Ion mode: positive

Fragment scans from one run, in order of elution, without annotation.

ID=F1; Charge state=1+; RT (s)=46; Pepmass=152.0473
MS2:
82.0139:27
83.0145:70
86.9927:30
87.9934:87
92.9496:23
100.0244:129
101.0251:450
105.0032:93
106.0041:238
111.0095:100
118.0348:48
119.0358:165
124.0147:60
128.0193:166
129.0204:926
146.0296:31
147.0310:180
152.0474:1000
//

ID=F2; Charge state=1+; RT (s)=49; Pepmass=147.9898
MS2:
84.9598:108
88.9526:1000
102.0219:35
102.9702:26
106.9631:250
107.0008:29
124.9737:124
128.0192:67
130.0167:124
//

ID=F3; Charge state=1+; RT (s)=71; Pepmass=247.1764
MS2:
112.0871:119
118.0863:1000
124.0872:27
130.0975:397
247.1765:32
//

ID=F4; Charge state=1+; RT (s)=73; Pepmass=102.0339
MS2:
79.0181:1000
81.0145:22
84.0445:44
84.9600:37
85.0285:39
88.0232:467
90.0009:34
97.0076:78
97.0288:26
//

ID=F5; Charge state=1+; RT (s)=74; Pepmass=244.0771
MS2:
112.0506:837
118.0862:22
143.0315:22
192.9111:51
210.9216:27
220.9065:135
226.0685:172
238.9169:28
244.0791:1000
//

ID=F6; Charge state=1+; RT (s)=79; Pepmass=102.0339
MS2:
79.0181:1000
84.0445:44
84.9599:36
85.0286:47
88.0232:519
90.0010:31
91.0230:28
97.0076:91
99.0061:26
//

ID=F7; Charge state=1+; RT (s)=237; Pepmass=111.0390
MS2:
79.0180:1000
83.0494:42
88.0043:560
88.0232:439
97.0095:333
//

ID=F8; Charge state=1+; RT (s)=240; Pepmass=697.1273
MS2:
149.1416:42
209.2085:38
219.0179:92
237.0281:759
255.0389:500
279.0387:91
291.0371:52
315.0372:46
316.9939:71
335.0049:148
353.9859:41
381.0731:62
399.0818:499
479.0461:160
535.0736:289
543.1206:245
635.7731:43
697.1277:1000
//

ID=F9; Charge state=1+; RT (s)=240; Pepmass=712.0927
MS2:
125.1298:28
211.9154:53
229.9272:36
231.2324:34
241.9277:80
243.9438:284
267.9428:387
279.9443:35
285.9528:193
293.9574:478
294.0033:258
331.9643:45
332.9659:43
373.9709:78
387.9854:1000
388.9908:156
405.9938:46
448.0049:62
550.0371:81
//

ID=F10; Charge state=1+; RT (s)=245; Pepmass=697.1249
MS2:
80.0656:44
84.8693:51
219.0177:83
237.0282:655
255.0395:353
279.0360:70
315.0375:71
316.9938:84
375.8936:54
376.1209:53
381.0703:89
399.0815:390
479.0451:91
535.0765:204
543.1235:254
697.1270:1000
//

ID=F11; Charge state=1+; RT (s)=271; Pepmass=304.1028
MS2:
91.1227:217
175.0850:75
178.8443:69
180.8893:83
208.8832:441
217.7963:52
226.8937:1000
280.8679:307
//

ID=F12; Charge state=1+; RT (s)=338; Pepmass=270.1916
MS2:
98.0600:32
115.0381:28
168.0946:33
183.1490:195
210.1597:43
211.1440:818
253.1654:146
270.1903:1000
//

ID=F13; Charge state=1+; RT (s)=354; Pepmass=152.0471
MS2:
84.9600:8
88.0042:107
92.9498:7
96.9949:20
97.0094:64
100.0139:10
101.0245:6
110.0599:8
115.9639:25
116.9720:6
129.0203:24
134.0605:6
138.9801:7
152.0472:1000
//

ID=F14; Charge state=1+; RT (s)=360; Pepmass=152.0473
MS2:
78.9986:6
84.9600:8
88.0042:115
96.9953:19
97.0098:67
100.0140:10
107.0490:6
110.0600:12
115.9639:34
124.0756:10
124.0842:5
129.0204:11
133.9745:28
134.0597:9
138.9805:9
152.0472:1000
//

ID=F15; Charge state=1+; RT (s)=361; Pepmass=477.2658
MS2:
84.0812:27
86.0918:21
86.0964:155
196.7657:25
266.1774:32
294.1692:238
299.8153:20
307.2425:21
386.2009:39
414.1953:31
432.2048:700
459.2490:29
477.2628:1000
//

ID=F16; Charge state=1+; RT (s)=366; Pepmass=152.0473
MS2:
78.9990:7
88.0043:196
88.0231:35
96.9950:27
97.0096:95
100.0139:21
106.0146:8
107.0493:9
110.0599:13
111.0199:19
115.9640:67
116.9722:8
124.0756:25
129.0201:35
133.9744:28
138.9801:25
152.0473:1000
//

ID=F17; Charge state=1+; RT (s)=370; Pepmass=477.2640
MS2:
86.0965:132
191.1064:28
248.1651:30
276.1567:26
294.1687:168
414.1924:55
432.2038:489
477.2631:1000
//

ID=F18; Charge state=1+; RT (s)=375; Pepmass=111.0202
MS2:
79.0181:344
83.0493:35
88.0043:1000
88.0232:189
97.0096:529
//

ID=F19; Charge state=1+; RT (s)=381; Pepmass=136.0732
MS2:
86.9730:25
91.0540:19
115.0464:88
116.9717:24
118.9675:22
124.0518:79
125.9610:19
126.9555:72
136.0733:1000
//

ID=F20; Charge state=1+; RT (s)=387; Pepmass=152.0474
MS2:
78.9991:27
79.0181:9
88.0043:264
88.0233:60
96.9952:32
97.0097:148
100.0138:31
110.0600:25
111.0204:35
115.9641:97
124.0761:6
129.0206:28
133.9748:54
134.0601:7
134.9384:5
138.9799:34
147.0310:6
152.0473:1000
//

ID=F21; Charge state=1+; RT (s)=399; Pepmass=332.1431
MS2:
97.0051:38
99.0806:21
105.0336:106
140.0685:25
149.0599:1000
177.0677:396
238.9901:39
287.0804:312
//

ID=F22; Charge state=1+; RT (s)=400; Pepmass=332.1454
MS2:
105.0335:96
140.0685:24
149.0598:1000
177.0675:198
238.9893:39
287.0805:161
//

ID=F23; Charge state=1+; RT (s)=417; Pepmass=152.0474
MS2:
78.9991:31
79.0178:9
84.9598:9
88.0043:321
88.0233:53
95.0492:9
96.9953:45
97.0095:190
100.0138:38
101.0252:11
106.0146:9
109.0522:9
110.0602:14
111.0200:40
111.0444:11
115.9641:110
116.9718:22
124.0757:26
129.0205:26
133.9747:57
138.9802:34
152.0473:1000
//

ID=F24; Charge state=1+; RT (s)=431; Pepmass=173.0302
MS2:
95.0855:25
99.0033:103
107.9504:28
110.1048:40
122.0193:586
125.9610:32
130.9664:31
131.9680:26
132.0036:196
148.9774:53
149.9804:66
150.0143:1000
//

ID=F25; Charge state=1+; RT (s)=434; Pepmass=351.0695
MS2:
173.0948:361
187.0986:9
205.0848:435
228.1240:18
287.1071:43
351.0697:1000
//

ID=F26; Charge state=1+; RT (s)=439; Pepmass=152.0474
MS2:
78.9991:35
79.0180:32
88.0043:434
88.0231:90
97.0095:232
100.0139:43
101.0254:11
106.0040:9
110.0602:13
111.0203:64
115.9643:122
116.9722:17
124.0760:14
124.0850:9
129.0205:34
133.9748:64
138.9802:45
152.0474:1000
//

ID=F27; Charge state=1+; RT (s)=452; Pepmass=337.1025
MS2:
111.0098:28
126.1602:35
295.0094:60
296.0105:169
337.1039:1000
//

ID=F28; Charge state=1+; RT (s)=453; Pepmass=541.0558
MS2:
92.0494:110
108.0443:189
116.0276:39
156.0113:1000
271.0313:652
//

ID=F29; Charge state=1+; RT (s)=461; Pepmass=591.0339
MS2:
293.0131:1000
321.0085:111
321.1305:326
//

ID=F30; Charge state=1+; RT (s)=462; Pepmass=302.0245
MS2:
93.0335:196
94.0367:90
116.0276:63
118.0234:163
120.0442:300
121.0479:202
123.0799:52
136.0397:201
137.0430:327
138.0548:47
139.0587:152
148.0507:236
149.0547:212
184.0067:296
185.0098:699
186.0005:339
187.0046:442
237.9083:236
240.9644:86
263.9801:166
271.0324:46
302.0253:1000
//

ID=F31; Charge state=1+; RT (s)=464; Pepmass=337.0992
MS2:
95.0854:13
123.0798:14
156.0113:14
171.8208:15
182.0489:14
193.0836:31
249.1459:53
253.1406:14
279.1176:15
296.1519:13
319.1500:16
337.1037:1000
//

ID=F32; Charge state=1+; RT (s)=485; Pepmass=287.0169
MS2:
92.0494:260
108.0443:412
110.0600:33
132.0136:54
156.0113:1000
158.0067:135
287.0171:177
//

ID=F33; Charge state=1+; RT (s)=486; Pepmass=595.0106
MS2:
307.0019:140
308.0042:42
308.9990:1000
310.0017:45
310.9955:125
//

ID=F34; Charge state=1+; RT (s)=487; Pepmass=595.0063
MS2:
307.0012:123
308.0047:32
308.9989:1000
310.0005:40
310.9964:115
//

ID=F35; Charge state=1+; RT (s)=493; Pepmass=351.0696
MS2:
81.0449:22
92.0496:84
108.0442:189
116.0275:142
138.9182:23
156.0114:913
168.1022:32
194.0494:31
195.0575:86
196.0649:487
200.0039:22
219.1755:40
220.1785:83
258.0106:129
271.0314:706
276.0202:168
293.1704:22
306.1362:79
333.2037:19
351.0696:1000
//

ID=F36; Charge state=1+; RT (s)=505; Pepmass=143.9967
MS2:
79.0181:736
80.0161:85
84.9598:1000
85.0396:21
88.0232:344
89.0212:30
91.0277:64
98.0601:31
98.0963:23
100.0327:23
102.9703:243
116.9718:78
120.9808:107
143.9968:21
//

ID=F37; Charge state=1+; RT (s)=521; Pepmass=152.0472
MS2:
78.9992:35
79.0181:16
88.0042:703
88.0231:106
97.0095:410
100.0141:77
111.0201:107
115.9641:233
129.0208:15
133.9748:115
138.9801:93
152.0472:1000
//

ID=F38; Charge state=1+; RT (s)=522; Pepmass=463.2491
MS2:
79.8885:25
118.8497:28
133.0644:42
135.0801:28
145.9795:29
200.1292:28
209.1079:33
219.1725:93
225.2258:30
279.8240:26
280.1570:30
351.7864:39
386.2808:34
405.1706:157
406.1784:29
421.2027:113
448.2261:281
463.2487:1000
//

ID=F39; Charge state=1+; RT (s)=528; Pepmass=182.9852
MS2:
90.9477:80
95.0491:26
95.0854:28
113.9637:1000
118.9673:30
123.0803:33
125.0597:21
131.9742:472
141.9586:188
154.9902:35
159.9692:229
165.0908:27
//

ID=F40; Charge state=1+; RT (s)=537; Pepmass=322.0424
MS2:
92.0495:74
108.0444:161
156.0113:303
165.0232:30
167.0386:1000
246.9952:155
322.0423:217
//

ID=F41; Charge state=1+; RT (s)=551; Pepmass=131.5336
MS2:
78.9992:20
79.0179:39
86.0965:59
87.0041:23
88.0043:1000
88.0231:135
90.9031:27
97.0095:525
111.0200:29
113.9636:24
115.9640:317
116.9723:55
122.0192:41
//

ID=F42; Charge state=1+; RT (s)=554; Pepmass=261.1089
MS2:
81.0700:8
85.0646:11
95.0855:26
105.0699:12
109.1006:9
119.0850:10
120.0809:7
121.1009:8
127.8992:7
133.1010:13
149.0968:9
155.1426:7
157.0999:8
184.8798:7
201.1633:8
216.1047:8
243.1743:12
261.1085:1000
//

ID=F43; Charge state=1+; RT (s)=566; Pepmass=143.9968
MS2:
79.0181:1000
80.0160:102
84.9598:802
85.0397:48
88.0232:478
88.0757:40
89.0212:38
91.0280:75
98.0601:47
98.0965:32
100.0327:42
102.9702:183
116.9720:53
120.9808:89
//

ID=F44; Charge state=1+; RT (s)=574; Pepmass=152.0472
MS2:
78.9991:24
79.0180:17
88.0043:380
88.0231:78
97.0096:191
100.0142:45
106.0149:8
110.0713:8
111.0201:67
115.9641:101
116.9718:20
129.0207:15
133.9746:74
138.9799:33
152.0472:1000
//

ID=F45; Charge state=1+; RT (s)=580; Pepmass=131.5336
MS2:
78.9989:32
79.0179:30
86.0964:37
87.0041:24
88.0043:1000
97.0095:524
106.0146:25
111.0202:27
113.9635:24
115.9641:309
116.9721:65
122.0192:23
//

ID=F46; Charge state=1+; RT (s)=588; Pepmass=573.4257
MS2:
203.1429:78
219.1745:938
337.2484:149
355.2594:1000
573.4257:252
//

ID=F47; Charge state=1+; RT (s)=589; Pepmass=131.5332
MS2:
78.9989:27
79.0181:31
86.0965:50
88.0043:1000
97.0095:518
106.0148:23
111.0201:30
115.9640:333
116.9719:66
//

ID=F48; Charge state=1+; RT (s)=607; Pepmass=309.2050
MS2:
80.9480:116
81.0701:150
93.0698:164
95.0857:117
105.0698:136
107.0854:150
109.1010:64
119.0857:180
121.1013:150
123.0808:73
133.1012:114
135.1169:113
147.1169:149
149.0967:73
163.1118:72
175.1120:63
193.1221:143
245.1898:73
263.2009:154
273.1856:374
291.1951:382
309.2029:1000
//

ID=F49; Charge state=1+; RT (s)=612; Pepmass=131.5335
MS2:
79.0181:22
86.0964:42
88.0043:1000
97.0095:546
106.0147:23
111.0201:35
115.9640:327
116.9720:73
//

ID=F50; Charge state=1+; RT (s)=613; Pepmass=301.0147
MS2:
108.0682:25
185.0821:106
186.0900:294
204.0324:86
221.0590:1000
283.3177:26
301.0150:23
//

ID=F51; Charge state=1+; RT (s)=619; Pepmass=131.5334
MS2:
78.9989:29
86.0965:46
88.0043:1000
97.0096:552
106.0146:21
111.0203:32
115.9641:326
116.9720:79
//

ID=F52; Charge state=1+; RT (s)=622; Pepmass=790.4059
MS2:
83.0492:44
101.0597:26
175.0155:192
231.0781:52
275.0676:88
331.1302:1000
387.1933:969
//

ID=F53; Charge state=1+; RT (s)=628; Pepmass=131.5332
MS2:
78.9987:21
79.0180:21
86.0965:43
87.0042:24
88.0043:1000
97.0095:515
106.0147:22
111.0202:25
115.9640:315
116.9720:76
//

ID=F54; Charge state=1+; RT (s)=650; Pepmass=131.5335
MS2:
78.9989:26
86.0965:41
87.0041:24
88.0042:1000
97.0095:559
100.0140:21
106.0149:27
111.0202:29
115.9640:330
116.9720:61
//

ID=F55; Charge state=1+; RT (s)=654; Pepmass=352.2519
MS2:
81.0685:129
81.0738:27
83.0841:59
85.0998:22
95.0838:177
95.0906:28
97.0995:48
105.9940:89
107.0837:24
109.0994:130
121.0992:26
123.1149:62
124.0045:593
135.1148:22
137.1306:32
184.0734:142
252.2684:143
264.2679:84
317.2826:36
334.2407:1000
335.2947:39
352.2521:224
//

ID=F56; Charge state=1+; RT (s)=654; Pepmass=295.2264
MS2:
79.0543:292
81.0700:781
83.0857:312
91.0542:401
93.0700:465
95.0855:1000
105.0699:396
107.0854:462
109.1012:633
119.0855:589
123.0802:436
123.1169:301
133.0648:374
133.1012:789
135.1166:356
147.1170:463
153.1274:473
231.2110:359
249.2212:303
259.2054:477
277.2152:976
295.2245:519
//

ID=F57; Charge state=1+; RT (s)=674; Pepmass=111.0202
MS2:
87.0040:35
88.0043:1000
97.0095:541
106.0149:24
//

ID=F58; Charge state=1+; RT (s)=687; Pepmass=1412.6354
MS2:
87.0441:61
155.0703:1000
173.0808:58
241.1070:203
259.1173:103
327.1438:65
345.1546:93
431.1913:42
//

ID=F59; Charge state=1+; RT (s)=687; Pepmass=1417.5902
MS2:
82.9604:22
193.8564:24
195.0628:682
213.0732:38
281.0992:1000
299.1094:116
367.1365:416
385.1443:26
453.1729:291
539.2133:56
625.2514:91
711.2755:35
940.2058:30
1417.5886:36
//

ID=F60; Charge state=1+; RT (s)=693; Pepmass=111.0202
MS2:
87.0041:36
88.0043:1000
97.0096:540
106.0148:27
//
